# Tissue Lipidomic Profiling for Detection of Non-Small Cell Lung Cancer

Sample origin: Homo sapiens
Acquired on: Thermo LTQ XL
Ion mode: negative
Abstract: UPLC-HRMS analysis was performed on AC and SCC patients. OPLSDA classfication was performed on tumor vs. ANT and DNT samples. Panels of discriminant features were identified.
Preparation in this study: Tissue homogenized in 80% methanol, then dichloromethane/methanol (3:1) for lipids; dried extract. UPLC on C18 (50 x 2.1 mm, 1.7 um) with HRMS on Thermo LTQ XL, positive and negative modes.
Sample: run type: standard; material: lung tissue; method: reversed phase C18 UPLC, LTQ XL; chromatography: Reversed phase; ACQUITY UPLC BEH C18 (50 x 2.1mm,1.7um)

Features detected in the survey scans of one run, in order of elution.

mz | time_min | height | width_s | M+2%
265.054 | 3.78 | 3.5e4 | 9 | -
127.039 | 3.78 | 3.2e4 | 19 | -
294.179 | 3.78 | 2.6e4 | 9 | -
266.068 | 3.78 | 2.2e4 | 9 | -
252.845 | 3.80 | 3.9e4 | 42 | -
295.228 | 3.80 | 3.6e4 | 11 | -
103.039 | 3.80 | 3.3e4 | 36 | -
176.034 | 3.80 | 2.9e4 | 12 | -
263.057 | 3.80 | 2.5e4 | 7 | -
728.532 | 3.82 | 4.7e4 | 80 | -
230.057 | 3.82 | 3.8e4 | 41 | -
141.045 | 3.82 | 3.3e4 | 60 | -
158.046 | 3.82 | 3.3e4 | 32 | -
281.842 | 3.82 | 3.0e4 | 6 | -
152.045 | 3.82 | 3.0e4 | 18 | -
242.057 | 3.82 | 2.7e4 | 20 | -
233.057 | 3.82 | 2.7e4 | 11 | -
250.145 | 3.82 | 2.4e4 | 13 | -
151.014 | 3.84 | 2.8e4 | 36 | -
125.899 | 3.86 | 4.5e4 | 23 | -
293.050 | 3.86 | 4.1e4 | 47 | -
338.788 | 3.86 | 3.8e4 | 41 | -
219.031 | 3.86 | 3.6e4 | 43 | -
289.788 | 3.86 | 3.4e4 | 20 | -
133.022 | 3.86 | 3.3e4 | 31 | -
151.025 | 3.86 | 3.2e4 | 12 | -
246.965 | 3.86 | 3.2e4 | 20 | -
204.030 | 3.86 | 3.2e4 | 39 | -
187.014 | 3.88 | 3.9e4 | 142 | -
140.034 | 3.88 | 3.3e4 | 56 | -
210.949 | 3.88 | 3.3e4 | 12 | -
246.042 | 3.88 | 2.6e4 | 11 | -
287.791 | 3.88 | 2.5e4 | 22 | -
178.025 | 3.90 | 3.9e4 | 14 | -
210.067 | 3.90 | 3.4e4 | 25 | -
112.039 | 3.90 | 3.0e4 | 9 | -
127.014 | 3.90 | 2.5e4 | 16 | -
198.041 | 3.92 | 4.5e4 | 121 | -
219.067 | 3.92 | 3.5e4 | 75 | -
240.031 | 3.92 | 3.5e4 | 22 | -
